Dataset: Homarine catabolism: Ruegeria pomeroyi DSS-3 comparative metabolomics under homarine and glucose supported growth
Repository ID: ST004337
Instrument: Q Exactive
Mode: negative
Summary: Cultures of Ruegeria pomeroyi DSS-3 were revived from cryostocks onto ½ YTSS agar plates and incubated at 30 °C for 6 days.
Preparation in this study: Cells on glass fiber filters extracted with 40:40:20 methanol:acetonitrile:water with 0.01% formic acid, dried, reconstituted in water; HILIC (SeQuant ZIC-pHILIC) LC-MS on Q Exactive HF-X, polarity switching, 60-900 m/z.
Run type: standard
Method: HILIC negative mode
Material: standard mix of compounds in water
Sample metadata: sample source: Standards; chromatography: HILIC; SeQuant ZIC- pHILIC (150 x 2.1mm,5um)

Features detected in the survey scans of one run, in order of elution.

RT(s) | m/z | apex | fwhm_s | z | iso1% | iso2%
120 | 132.019 | 4.1e4 | 42 | - | - | -
121 | 171.067 | 1.7e5 | 8 | - | - | -
121 | 90.009 | 9.6e4 | 8 | - | - | -
121 | 248.080 | 5.9e4 | 19 | - | - | -
121 | 190.073 | 5.4e4 | 11 | - | - | -
121 | 165.077 | 4.8e4 | 10 | - | - | -
121 | 98.035 | 4.5e4 | 7 | - | - | -
121 | 119.024 | 4.3e4 | 11 | - | - | -
121 | 72.992 | 3.7e4 | 7 | - | - | -
123 | 133.051 | 2.1e5 | 10 | - | - | -
123 | 107.043 | 1.8e5 | 9 | - | - | -
123 | 171.011 | 1.5e5 | 6 | - | - | -
123 | 162.066 | 1.1e5 | 7 | - | - | -
123 | 198.078 | 8.4e4 | 20 | - | - | -
123 | 225.089 | 5.6e4 | 6 | - | - | -
123 | 146.035 | 5.3e4 | 8 | - | - | -
123 | 119.060 | 5.2e4 | 8 | - | - | -
123 | 146.071 | 8.0e4 | 8 | - | - | -
123 | 187.062 | 6.4e4 | 7 | - | - | -
123 | 160.051 | 5.5e4 | 11 | - | - | -
123 | 216.089 | 4.5e4 | 7 | - | - | -
123 | 120.019 | 4.0e4 | 11 | - | - | -
124 | 257.239 | 4.7e4 | 28 | - | - | -
124 | 146.024 | 4.0e4 | 31 | - | - | -
125 | 76.987 | 1.3e5 | 8 | - | - | -
125 | 61.026 | 3.8e4 | 16 | - | - | -
127 | 135.044 | 1.7e5 | 6 | - | - | -
127 | 214.081 | 1.1e5 | 9 | - | - | -
130 | 236.124 | 3.7e4 | 9 | - | - | -
131 | 194.939 | 3.7e4 | 5 | - | - | -
132 | 241.073 | 1.4e5 | 7 | - | - | -
132 | 89.023 | 9.3e4 | 7 | - | - | -
132 | 92.020 | 8.9e4 | 4 | - | - | -
132 | 93.018 | 5.9e4 | 6 | - | - | -
133 | 334.114 | 2.1e5 | 4 | - | - | -
133 | 74.990 | 1.6e5 | 5 | - | - | -
133 | 149.000 | 5.2e4 | 4 | - | - | -
133 | 530.279 | 4.9e4 | 4 | - | - | -
133 | 143.070 | 4.7e4 | 21 | - | - | -
133 | 226.940 | 4.5e4 | 13 | - | - | -
